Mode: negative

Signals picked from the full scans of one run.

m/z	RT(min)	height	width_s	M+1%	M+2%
171.077	1.47	5.1e0	5	-	-
166.099	1.48	1.5e1	6	-	-
803.975	1.48	1.2e1	3	-	-
161.007	1.48	9.1e0	3	-	-
455.959	1.48	4.5e0	5	-	-
571.943	1.48	4.1e0	6	-	-
360.985	1.49	3.8e1	6	-	-
801.984	1.49	2.7e1	4	-	-
664.050	1.49	2.3e1	4	-	-
613.139	1.49	2.2e1	4	-	-
146.042	1.49	1.6e1	5	-	-
153.063	1.49	1.4e1	7	-	-
429.934	1.49	1.1e1	5	-	-
504.043	1.49	6.1e0	4	-	-
340.078	1.49	6.1e0	4	-	-
847.123	1.50	1.3e1	4	-	-
363.994	1.50	8.0e0	5	-	-
345.030	1.51	3.5e1	2	-	-
354.986	1.51	1.7e1	2	-	-
116.927	1.51	1.2e1	6	-	-
674.062	1.51	3.9e0	4	-	-
341.111	1.52	1.6e1	6	-	-
913.258	1.53	2.6e1	5	-	-
142.992	1.54	1.6e1	4	-	-
577.994	1.54	1.1e1	7	-	-
914.227	1.54	5.8e0	5	-	-
439.041	1.55	3.2e1	2	-	-
297.117	1.55	1.5e1	6	-	-
691.930	1.55	4.1e0	4	-	-
611.144	1.56	2.9e1	5	-	-
161.039	1.56	6.1e0	3	-	-
159.890	1.56	5.1e0	3	-	-
111.012	1.57	1.2e1	6	-	-
102.948	1.57	1.2e1	4	-	-
191.021	1.57	8.1e0	3	-	-
618.903	1.60	1.3e1	4	-	-
613.122	1.61	5.1e0	6	-	-
152.895	1.62	1.8e1	7	-	-
506.952	1.62	1.1e1	6	-	-
911.038	1.62	3.1e1	7	-	-
103.920	1.62	1.1e1	9	-	-
341.106	1.65	2.1e1	7	-	-
102.948	1.66	6.1e0	3	-	-
589.995	1.67	2.6e1	4	-	-
170.936	1.67	1.5e1	4	-	-
183.011	1.67	1.9e1	6	-	-
221.889	1.68	9.3e0	3	-	-
115.002	1.69	3.4e1	6	-	-
126.949	1.69	2.0e1	8	15	-
299.901	1.69	4.1e0	4	-	-
381.894	1.70	1.9e1	4	-	-
195.944	1.70	1.5e1	5	-	-
359.996	1.70	1.1e1	3	-	-
503.167	1.70	5.1e0	6	-	-
515.929	1.71	3.5e1	3	-	-
416.987	1.71	1.5e1	5	-	-
301.931	1.71	1.2e1	5	-	-
171.942	1.71	7.1e0	4	-	-
284.933	1.72	3.5e1	3	-	-
221.894	1.72	1.4e1	5	-	-
215.941	1.73	9.9e0	4	-	-
128.036	1.73	2.8e1	5	-	-
540.051	1.76	1.5e1	5	-	-
358.127	1.76	4.1e0	5	-	-
437.028	1.78	1.8e1	4	-	-
1045.297	1.79	3.3e1	4	-	-
111.006	1.79	4.7e0	4	-	-
337.033	1.81	1.2e1	5	-	-
545.147	1.81	5.1e0	5	-	-
146.966	1.81	3.0e0	3	-	-
633.169	1.82	1.3e1	4	-	-
145.935	1.82	4.1e0	3	-	-
120.997	1.83	1.3e1	6	-	-
313.118	1.83	9.1e0	2	-	-
103.918	1.83	7.2e0	3	-	-
331.947	1.84	1.1e1	5	-	-
468.086	1.85	2.5e1	2	-	-
116.924	1.87	1.6e1	5	-	-
379.024	1.87	5.6e0	5	-	-
344.035	1.89	2.1e1	3	-	-
649.093	1.89	3.8e1	3	-	-
614.133	1.89	2.5e1	4	-	-
117.019	1.89	1.6e1	4	-	-
150.043	1.90	1.2e1	3	-	-
183.013	1.95	1.7e1	12	-	-
1008.281	1.97	1.1e1	4	-	-
816.113	1.98	1.3e1	4	-	-
103.914	1.99	9.6e0	6	-	-
1241.364	2.00	1.5e1	8	-	-
102.944	2.00	1.3e1	6	-	-
438.018	2.00	6.0e0	5	-	-
1709.485	2.00	5.1e0	3	-	-
386.050	2.00	2.3e1	4	-	-
668.135	2.00	9.1e0	4	-	-
1007.268	2.01	2.4e1	6	-	-
454.045	2.01	2.0e1	3	-	-
1007.780	2.01	1.4e1	5	-	-
102.947	2.01	1.4e1	6	-	-
174.876	2.01	4.1e0	8	-	-
122.893	2.02	5.1e0	6	-	-
162.885	2.03	7.1e0	4	-	-
178.973	2.03	3.0e0	5	-	-
664.072	2.04	2.2e1	5	-	-
1079.306	2.04	1.6e1	3	-	-
1313.386	2.04	1.5e1	5	-	-
629.167	2.04	8.7e0	7	-	-
146.938	2.04	6.1e0	5	-	-
568.091	2.05	1.2e1	5	-	-
1466.401	2.05	7.1e0	5	-	-
130.085	2.06	2.8e1	3	-	-
145.934	2.06	9.1e0	5	-	-
565.038	2.06	1.8e1	5	-	-
1314.392	2.06	1.4e1	4	-	-
1161.336	2.06	6.9e0	6	-	-
134.860	2.06	6.1e0	8	-	-
156.886	2.06	5.1e0	7	-	-
118.991	2.06	4.1e0	4	-	-
1466.906	2.07	1.7e1	4	-	-
1192.342	2.08	9.1e0	5	-	-
159.888	2.08	6.1e0	5	-	-
1008.252	2.08	5.1e0	6	-	-
102.952	2.09	1.5e1	6	-	-
113.024	2.09	1.3e1	13	-	-
161.891	2.09	4.1e0	7	-	-
612.137	2.10	2.6e1	2	-	-
152.890	2.11	1.0e1	6	-	-
103.917	2.11	1.0e1	6	-	-
1620.011	2.11	8.1e0	7	-	-
217.857	2.11	6.4e0	4	-	-
1387.421	2.11	6.1e0	3	-	-
116.927	2.11	1.5e1	15	-	-
146.935	2.12	7.1e0	4	-	-
582.164	2.13	5.8e0	4	-	-
112.985	2.13	4.1e0	4	-	-
1385.411	2.14	1.0e1	5	-	-
132.866	2.14	5.1e0	4	-	-
103.921	2.16	1.3e1	8	-	-
612.132	2.18	1.3e1	6	-	-
119.035	2.18	5.3e0	3	-	-
1846.030	2.18	5.1e0	4	-	-
145.927	2.20	6.1e0	4	-	-
304.079	2.22	1.5e1	3	-	-
101.026	2.22	1.2e1	3	-	-
116.923	2.22	9.1e0	4	-	-
161.043	2.22	2.7e1	21	-	-
102.946	2.22	1.4e1	5	-	-
1014.295	2.25	7.3e0	8	-	-
351.082	2.28	1.1e1	5	-	-
1320.907	2.28	1.0e1	3	-	-
206.980	2.28	7.8e0	7	-	-
460.909	2.29	4.1e0	4	-	-
446.005	2.30	1.5e1	4	-	-
134.988	2.30	7.1e0	9	-	-
138.010	2.30	5.1e0	7	-	-
134.867	2.32	6.5e0	5	-	-
161.039	2.33	1.6e1	5	-	-
113.026	2.33	6.1e0	3	-	-
102.951	2.33	1.6e1	6	-	-
284.121	2.35	2.2e1	5	-	-
102.946	2.35	1.2e1	7	-	-
611.142	2.37	2.9e1	7	-	-
132.866	2.37	5.1e0	8	-	-
134.862	2.37	5.1e0	4	-	-
262.866	2.37	4.4e0	4	-	-
419.076	2.38	3.0e1	6	-	-
562.983	2.38	2.1e1	4	-	-
152.899	2.38	6.8e0	4	-	-
476.135	2.40	2.0e0	6	-	-
323.978	2.41	2.2e1	3	-	-
341.093	2.41	2.2e1	4	-	-
509.047	2.41	2.0e1	3	-	-
1174.349	2.41	4.1e0	4	-	-
368.974	2.42	1.9e1	3	-	-
116.927	2.43	1.9e1	8	16	-
147.045	2.43	1.5e1	2	-	-
373.032	2.45	1.2e1	5	-	-
101.023	2.46	3.0e1	3	-	-
113.021	2.46	2.2e1	3	-	-
398.000	2.47	4.1e0	4	-	-
612.148	2.48	7.1e0	4	-	-
132.868	2.48	7.1e0	4	-	-
183.016	2.49	1.3e1	5	-	-
102.945	2.51	1.6e1	3	-	-
103.918	2.51	1.1e1	5	-	-
161.895	2.51	5.1e0	4	-	-
496.753	2.51	3.0e0	5	-	-
206.975	2.52	1.4e1	4	-	-
162.882	2.52	7.1e0	3	-	-
117.933	2.52	4.1e0	4	-	-
432.990	2.53	1.0e1	4	-	-
620.009	2.53	5.7e0	4	-	-
134.987	2.54	1.0e1	7	-	-
436.036	2.54	9.1e0	8	-	-
115.916	2.55	4.1e0	6	-	-
813.048	2.57	3.2e1	4	-	-
505.936	2.57	2.4e1	3	-	-
147.045	2.57	2.3e1	3	-	-
733.096	2.57	6.1e0	3	-	-
556.906	2.58	2.1e1	2	-	-
358.012	2.58	1.6e1	5	-	-
485.972	2.59	3.6e1	3	-	-
465.045	2.59	3.0e1	4	-	-
447.992	2.59	2.0e1	4	-	-
152.894	2.59	1.7e1	4	-	-
196.884	2.60	9.1e0	4	-	-
611.126	2.62	2.0e1	8	-	-
116.924	2.63	1.8e1	6	-	-
114.052	2.64	1.6e1	5	-	-
162.979	2.64	1.0e1	6	-	-
156.061	2.65	1.5e1	4	-	-
152.008	2.67	3.9e1	3	-	-
374.052	2.67	3.4e1	3	-	-
368.988	2.67	2.9e1	3	-	-
439.934	2.67	2.8e1	2	-	-
373.003	2.67	1.2e1	3	-	-
101.021	2.67	6.1e0	6	-	-
176.073	2.68	3.4e1	3	-	-
392.000	2.68	2.4e1	2	-	-
128.070	2.68	1.3e1	4	-	-
480.056	2.69	1.3e1	5	-	-
619.985	2.69	4.1e0	5	-	-
493.019	2.70	5.1e0	5	-	-
421.127	2.71	3.2e1	4	-	-
134.987	2.71	9.1e0	4	-	-
409.021	2.71	5.1e0	3	-	-
103.918	2.72	1.1e1	8	-	-
121.023	2.72	5.1e0	5	-	-
217.862	2.72	4.1e0	3	-	-
611.139	2.74	1.3e1	5	-	-
118.993	2.74	6.1e0	4	-	-
217.862	2.74	4.1e0	3	-	-
102.949	2.76	2.0e1	6	-	-
1049.268	2.76	1.0e1	3	-	-
477.056	2.76	8.4e0	3	-	-
101.940	2.76	4.1e0	8	-	-
114.056	2.76	4.1e0	4	-	-
190.969	2.76	4.1e0	3	-	-
160.033	2.77	1.5e1	3	-	-
162.984	2.77	9.1e0	4	-	-
204.023	2.77	5.1e0	3	-	-
296.003	2.78	1.3e1	3	-	-
386.078	2.79	7.1e0	3	-	-
206.970	2.80	1.0e1	7	-	-
134.990	2.82	7.1e0	2	-	-
347.056	2.83	1.1e1	3	-	-
146.941	2.83	1.0e1	5	-	-
178.837	2.84	4.1e0	5	-	-
414.085	2.86	3.3e1	3	40	-
152.895	2.86	1.2e1	5	-	-
565.042	2.86	1.1e1	4	-	-
577.994	2.87	1.9e1	3	-	-
161.045	2.87	7.7e0	4	-	-
134.862	2.87	6.1e0	3	-	-
156.888	2.87	3.0e0	5	-	-
413.018	2.88	7.1e0	3	-	-
378.052	2.90	4.1e0	2	-	-
160.891	2.90	4.1e0	6	-	-
385.114	2.92	2.5e1	5	-	-
593.169	2.92	2.0e1	3	-	-
156.888	2.92	3.0e0	5	-	-
102.947	2.93	1.4e1	11	-	-
500.027	2.93	6.1e0	4	-	-
135.040	2.93	3.0e0	4	-	-
162.982	2.93	9.1e0	4	-	-
118.993	2.95	1.1e1	4	-	-
478.087	2.96	2.6e1	3	-	-
190.923	2.97	8.1e0	7	-	-
150.918	2.97	3.0e0	5	-	-
134.981	2.98	9.1e0	3	-	-
219.013	2.99	1.1e1	6	-	-
162.893	2.99	7.1e0	7	-	-
121.030	2.99	5.7e0	7	-	-
826.106	2.99	5.1e0	5	-	-
831.714	2.99	2.0e0	4	-	-
158.972	2.99	2.6e1	2	8	-
295.065	2.99	4.7e0	4	-	-
618.975	2.99	2.0e0	5	-	-
136.856	3.00	3.0e0	4	-	-
535.004	3.00	2.0e0	5	-	-
594.027	3.00	2.0e0	4	-	-
116.928	3.01	1.8e1	16	-	-
112.984	3.02	9.4e0	2	-	-
100.928	3.02	8.1e0	2	-	-
568.063	3.03	6.7e0	4	-	-
116.924	3.04	1.5e1	5	-	-
499.155	3.04	2.0e0	5	-	-
173.872	3.07	6.1e0	4	-	-
152.893	3.09	2.6e1	3	-	-
903.005	3.09	2.4e1	5	-	-
651.990	3.10	3.1e1	5	-	-
946.975	3.10	2.2e1	4	-	-
885.013	3.10	1.7e1	3	-	-
406.037	3.10	3.8e1	4	-	-
180.032	3.10	3.0e1	2	-	-
883.035	3.10	2.8e1	6	-	-
944.999	3.10	2.5e1	5	-	-
1334.045	3.10	2.1e1	4	-	-
584.088	3.10	1.7e1	5	-	-
128.929	3.10	1.2e1	5	-	-
1395.020	3.11	3.8e1	2	-	-
581.945	3.11	3.5e1	3	-	-
937.023	3.11	3.3e1	4	-	-
426.023	3.11	3.1e1	4	-	-
936.006	3.11	2.3e1	5	-	-
224.006	3.12	3.3e1	5	-	-
418.756	3.12	3.2e1	4	-	-
946.998	3.12	2.3e1	3	-	-
337.945	3.12	1.8e1	4	-	-
731.952	3.13	3.5e1	5	-	-
454.017	3.13	3.4e1	4	-	-
345.908	3.13	2.5e1	4	-	-
179.883	3.13	1.6e1	5	-	-
950.952	3.13	8.1e0	3	-	-
425.034	3.14	3.8e1	4	-	-
418.083	3.14	3.6e1	4	-	-
284.879	3.14	8.1e0	5	-	-
516.961	3.15	2.0e1	8	-	-
490.001	3.15	3.4e1	2	-	-
492.958	3.15	1.8e1	3	-	-
418.024	3.16	2.3e1	2	-	-
226.873	3.16	1.4e1	4	-	-
102.943	3.17	1.0e1	3	-	-
183.017	3.20	1.6e1	5	-	-
262.854	3.21	6.1e0	4	-	-
103.918	3.21	9.2e0	6	-	-
553.078	3.21	6.1e0	4	-	-
116.926	3.22	2.5e1	9	-	-
534.945	3.26	1.3e1	4	-	-
128.924	3.27	4.1e0	5	-	-
713.219	3.31	2.5e1	5	-	-
593.176	3.31	5.1e0	4	-	-
784.140	3.32	1.7e1	4	-	-
102.948	3.34	2.0e1	8	-	-
103.917	3.34	1.2e1	3	-	-
116.930	3.35	2.3e1	3	-	-
534.063	3.38	2.6e1	4	-	-
492.615	3.38	2.3e1	2	-	-
565.029	3.38	1.4e1	4	-	-
987.217	3.39	3.0e1	3	-	-
997.073	3.39	2.6e1	3	-	-
831.142	3.39	1.2e1	3	-	-
535.056	3.39	7.1e0	4	-	-
1427.151	3.39	7.1e0	3	-	-
868.071	3.40	3.7e1	3	-	-
609.093	3.40	3.5e1	4	-	-
1446.122	3.40	3.5e1	2	-	-
952.004	3.40	3.1e1	3	-	-
1092.037	3.40	3.0e1	3	-	-
847.153	3.40	3.0e1	3	-	-
489.022	3.40	2.4e1	4	-	-
449.416	3.40	1.4e1	4	-	-
344.896	3.40	1.2e1	5	-	-
461.030	3.41	3.4e1	3	-	-
247.838	3.41	2.4e1	3	-	-
893.068	3.41	1.9e1	5	-	-
195.036	3.41	1.7e1	3	-	-
953.025	3.41	1.6e1	3	-	-
210.904	3.41	1.3e1	3	-	-
829.142	3.41	1.2e1	3	-	-
168.881	3.41	9.1e0	4	-	-
720.990	3.42	4.0e1	4	-	-
345.917	3.42	3.7e1	4	-	-
928.093	3.42	3.3e1	3	-	-
600.929	3.42	1.6e1	4	-	-
311.917	3.42	1.5e1	4	-	-
489.011	3.42	1.3e1	6	-	-
566.981	3.42	1.1e1	4	-	-
179.886	3.42	9.3e0	4	-	-
499.959	3.42	2.9e1	5	-	-
541.976	3.42	1.8e1	5	-	-
196.885	3.42	1.0e1	3	-	-
548.973	3.43	1.7e1	5	-	-
530.028	3.45	3.4e1	3	-	-
1056.831	3.45	8.1e0	3	-	-
115.915	3.47	5.0e0	2	-	-
162.980	3.48	1.0e1	7	-	-
178.974	3.48	6.1e0	3	-	-
114.931	3.48	4.1e0	3	-	-
175.053	3.48	6.1e0	6	-	-
461.014	3.48	5.8e0	6	-	-
183.009	3.49	2.1e1	6	-	-
102.947	3.50	1.8e1	5	-	-
146.935	3.50	1.0e1	4	-	-
463.037	3.51	3.2e1	3	-	-
267.084	3.51	2.1e1	3	-	-
145.923	3.51	7.1e0	6	-	-
429.131	3.53	1.3e1	3	-	-
174.876	3.53	5.1e0	6	-	-
624.135	3.54	2.5e1	4	-	-
247.057	3.55	3.9e1	3	-	-
293.119	3.55	3.5e1	3	-	-
455.087	3.55	2.5e1	7	-	-
386.111	3.55	8.9e0	5	-	-
145.927	3.56	7.1e0	4	-	-
784.134	3.57	2.5e1	9	-	-
680.205	3.58	2.1e1	4	-	-
422.038	3.58	1.2e1	4	-	-
183.017	3.58	1.2e1	4	-	-
116.927	3.59	2.7e1	15	-	-
449.194	3.59	3.1e1	4	-	-
